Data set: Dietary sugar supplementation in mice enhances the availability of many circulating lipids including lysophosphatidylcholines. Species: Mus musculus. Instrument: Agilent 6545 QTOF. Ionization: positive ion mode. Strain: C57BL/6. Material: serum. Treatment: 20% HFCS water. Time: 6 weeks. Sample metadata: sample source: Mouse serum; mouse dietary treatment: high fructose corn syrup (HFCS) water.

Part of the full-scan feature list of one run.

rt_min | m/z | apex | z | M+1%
9.75 | 660.5 | 3.9e2 | - | -
9.76 | 748.8 | 5.6e2 | - | -
9.76 | 788.6 | 9.2e2 | 1 | 56
9.76 | 453.2 | 4.5e2 | - | -
9.77 | 540.3 | 8.4e2 | - | -
9.77 | 836.7 | 4.2e2 | - | -
9.81 | 738.4 | 1.1e3 | 1 | 48
9.81 | 257.3 | 4.4e2 | - | -
9.81 | 654.3 | 1.6e3 | 1 | 23
9.81 | 748.8 | 5.6e2 | - | -
9.82 | 724.4 | 1.7e3 | 1 | 46
9.82 | 637.3 | 4.6e2 | - | -
9.83 | 659.3 | 6.6e2 | - | -
9.83 | 655.3 | 6.4e2 | - | -
9.86 | 744.6 | 7.6e2 | 1 | 67
9.86 | 792.8 | 7.3e2 | - | -
9.90 | 848.5 | 3.5e2 | - | -
9.91 | 748.8 | 6.4e2 | - | -
9.91 | 563.5 | 3.7e2 | - | -
9.91 | 1166.7 | 3.4e2 | - | -
9.92 | 681.5 | 4.2e2 | - | -
9.97 | 748.8 | 5.1e2 | - | -
9.97 | 726.8 | 3.4e2 | - | -
9.98 | 700.5 | 6.5e2 | - | -
9.99 | 298.3 | 3.5e2 | - | -
10.03 | 701.6 | 3.5e2 | - | -
10.05 | 434.8 | 3.9e2 | - | -
10.06 | 593.4 | 4.4e2 | - | -
10.06 | 528.4 | 4.1e2 | - | -
10.07 | 703.5 | 3.7e2 | - | -
10.09 | 814.1 | 3.3e2 | - | -
10.11 | 496.4 | 4.6e2 | - | -
10.12 | 791.6 | 7.3e2 | - | -
10.13 | 638.0 | 3.5e2 | - | -
10.14 | 792.1 | 5.5e2 | - | -
10.15 | 430.4 | 9.4e2 | - | -
10.15 | 571.4 | 3.8e2 | - | -
10.16 | 656.5 | 7.3e2 | 1 | 41
10.16 | 563.6 | 6.0e2 | - | -
10.17 | 431.3 | 1.1e3 | - | -
10.17 | 453.3 | 6.4e2 | - | -
10.18 | 409.3 | 8.9e2 | 1 | 33
10.18 | 616.5 | 4.1e2 | - | -
10.18 | 892.5 | 3.5e2 | - | -
10.20 | 792.8 | 7.8e2 | - | -
10.20 | 770.0 | 6.8e2 | - | -
10.20 | 278.2 | 4.7e2 | - | -
10.20 | 263.2 | 3.9e2 | - | -
10.20 | 250.2 | 3.4e2 | - | -
10.21 | 769.5 | 8.4e2 | - | -
10.21 | 632.8 | 4.2e2 | - | -
10.21 | 326.3 | 3.5e2 | - | -
10.22 | 408.3 | 1.2e3 | - | -
10.22 | 458.4 | 6.4e2 | - | -
10.22 | 412.9 | 5.5e2 | - | -
10.22 | 431.4 | 4.4e2 | - | -
10.22 | 279.2 | 4.3e2 | - | -
10.22 | 1188.7 | 3.7e2 | - | -
10.22 | 786.8 | 3.4e2 | - | -
10.22 | 1122.7 | 3.4e2 | - | -
10.22 | 858.7 | 3.3e2 | - | -
10.23 | 396.9 | 2.2e3 | - | -
10.23 | 770.8 | 1.0e3 | - | -
10.23 | 748.8 | 8.6e2 | - | -
10.23 | 265.3 | 7.8e2 | - | -
10.23 | 214.9 | 5.9e2 | - | -
10.23 | 924.8 | 5.3e2 | - | -
10.23 | 236.9 | 4.8e2 | - | -
10.23 | 610.8 | 4.3e2 | - | -
10.23 | 588.8 | 4.3e2 | - | -
10.23 | 456.8 | 4.1e2 | - | -
10.23 | 1166.7 | 3.4e2 | - | -
10.24 | 594.8 | 1.7e3 | - | -
10.24 | 440.9 | 1.7e3 | - | -
10.24 | 616.8 | 1.3e3 | - | -
10.24 | 968.8 | 7.5e2 | - | -
10.24 | 814.8 | 6.5e2 | - | -
10.24 | 302.2 | 6.5e2 | - | -
10.24 | 301.2 | 6.2e2 | - | -
10.24 | 990.7 | 5.5e2 | - | -
10.24 | 434.8 | 5.0e2 | - | -
10.24 | 1012.7 | 4.7e2 | - | -
10.24 | 726.8 | 4.0e2 | - | -
10.24 | 1144.7 | 3.9e2 | - | -
10.24 | 390.9 | 3.5e2 | - | -
10.25 | 418.9 | 1.9e3 | - | -
10.25 | 280.3 | 1.8e3 | 1 | 21
10.25 | 572.9 | 1.7e3 | - | -
10.25 | 262.3 | 1.5e3 | - | -
10.25 | 306.3 | 1.3e3 | - | -
10.25 | 257.3 | 6.6e2 | - | -
10.25 | 404.4 | 5.3e2 | - | -
10.25 | 382.4 | 4.1e2 | - | -
10.27 | 523.3 | 4.5e2 | - | -
10.28 | 228.2 | 4.5e2 | - | -
10.29 | 565.6 | 4.1e2 | - | -
10.30 | 748.0 | 9.1e2 | - | -
10.30 | 612.5 | 5.4e2 | - | -
10.31 | 747.5 | 9.9e2 | 1 | 64
10.31 | 414.4 | 3.9e2 | - | -
10.31 | 716.4 | 3.7e2 | - | -
10.34 | 528.4 | 4.4e2 | - | -
10.34 | 682.7 | 3.3e2 | - | -
10.36 | 725.5 | 1.5e3 | - | -
10.36 | 682.0 | 3.7e2 | - | -
10.37 | 848.5 | 3.5e2 | - | -
10.38 | 726.0 | 1.2e3 | - | -
10.38 | 638.0 | 4.0e2 | - | -
10.38 | 672.4 | 3.4e2 | - | -
10.39 | 726.5 | 5.4e2 | - | -
10.42 | 459.4 | 4.2e2 | - | -
10.42 | 473.4 | 3.7e2 | - | -
10.43 | 484.4 | 3.7e2 | - | -
10.44 | 703.5 | 1.9e3 | 1 | 48
10.44 | 214.9 | 3.9e2 | - | -
10.45 | 458.4 | 1.0e3 | - | -
10.47 | 704.0 | 1.6e3 | - | -
10.47 | 792.8 | 6.2e2 | - | -
10.48 | 456.8 | 4.1e2 | - | -
10.49 | 568.5 | 4.2e2 | - | -
10.50 | 760.5 | 4.2e2 | - | -
10.51 | 505.4 | 4.2e2 | - | -
10.54 | 682.0 | 1.7e3 | - | -
10.59 | 592.6 | 4.6e2 | - | -
10.59 | 619.6 | 1.3e3 | 1 | 49
10.59 | 408.3 | 3.6e2 | - | -
10.60 | 293.3 | 4.1e2 | - | -
10.61 | 591.6 | 1.0e3 | - | -
10.62 | 804.5 | 4.4e2 | - | -
10.62 | 224.9 | 3.6e2 | - | -
10.62 | 354.3 | 3.3e2 | - | -
10.63 | 660.0 | 2.1e3 | 1 | 14
10.63 | 332.3 | 1.3e3 | 1 | 26
10.63 | 858.7 | 3.8e2 | - | -
10.63 | 725.5 | 3.6e2 | - | -
10.64 | 304.3 | 7.2e2 | - | -
10.64 | 430.4 | 4.1e2 | - | -
10.65 | 528.4 | 3.4e2 | - | -
10.66 | 1428.6 | 3.6e2 | - | -
10.68 | 236.9 | 3.7e2 | - | -
10.69 | 383.4 | 1.1e3 | 1 | 31
10.69 | 302.2 | 3.7e2 | - | -
10.69 | 423.3 | 1.2e3 | - | -
10.69 | 365.3 | 4.9e2 | - | -
10.72 | 638.0 | 2.0e3 | 1 | 18
10.74 | 458.4 | 4.3e2 | - | -
10.77 | 505.4 | 4.5e2 | - | -
10.77 | 848.5 | 4.2e2 | - | -
10.78 | 748.8 | 4.9e2 | - | -
10.80 | 571.9 | 3.9e2 | - | -
10.80 | 1012.7 | 3.4e2 | - | -
10.80 | 214.9 | 3.3e2 | - | -
10.81 | 836.8 | 5.2e2 | - | -
10.81 | 473.4 | 3.5e2 | - | -
10.82 | 616.0 | 2.1e3 | 1 | 15
10.82 | 792.8 | 7.5e2 | - | -
10.89 | 748.8 | 4.1e2 | - | -
10.89 | 1169.9 | 3.6e2 | - | -
10.91 | 593.9 | 2.2e3 | - | -
10.91 | 946.8 | 3.8e2 | - | -
10.92 | 1168.9 | 5.3e2 | - | -
10.93 | 224.9 | 3.7e2 | - | -
10.93 | 1012.7 | 3.3e2 | - | -
10.93 | 632.8 | 3.4e2 | - | -
10.95 | 748.8 | 4.1e2 | - | -
10.98 | 748.8 | 5.3e2 | - | -
10.98 | 591.6 | 3.6e2 | - | -
10.99 | 1124.8 | 5.5e2 | - | -
11.01 | 571.9 | 1.9e3 | 1 | 18
11.03 | 1125.8 | 4.3e2 | - | -
11.04 | 276.3 | 6.8e2 | - | -
11.05 | 792.8 | 5.3e2 | - | -
11.05 | 299.3 | 5.0e2 | - | -
11.06 | 236.9 | 3.3e2 | - | -
11.07 | 660.0 | 4.1e2 | - | -
11.08 | 319.3 | 4.7e2 | - | -
11.08 | 748.8 | 4.0e2 | - | -
11.08 | 412.9 | 3.4e2 | - | -
11.09 | 792.8 | 5.6e2 | - | -
11.10 | 946.8 | 3.8e2 | - | -
11.12 | 549.9 | 2.0e3 | - | -
11.12 | 412.5 | 4.3e2 | - | -
11.12 | 1080.8 | 8.7e2 | 1 | 59
11.16 | 792.8 | 6.1e2 | - | -
11.17 | 630.2 | 3.8e2 | - | -
11.18 | 628.2 | 8.5e2 | 1 | 56
11.18 | 748.8 | 5.1e2 | - | -
11.18 | 616.0 | 3.8e2 | - | -
11.18 | 371.1 | 3.6e2 | - | -
11.20 | 224.9 | 3.9e2 | - | -
11.20 | 440.4 | 3.5e2 | - | -
11.20 | 892.5 | 3.5e2 | - | -
11.22 | 1036.8 | 1.1e3 | 1 | 61
11.22 | 527.9 | 1.8e3 | - | -
11.22 | 582.5 | 6.2e2 | 1 | 43
11.22 | 723.6 | 5.5e2 | - | -
11.24 | 440.5 | 4.0e2 | - | -
11.25 | 434.8 | 4.5e2 | - | -
11.25 | 362.3 | 3.5e2 | - | -
11.28 | 401.3 | 4.8e2 | - | -
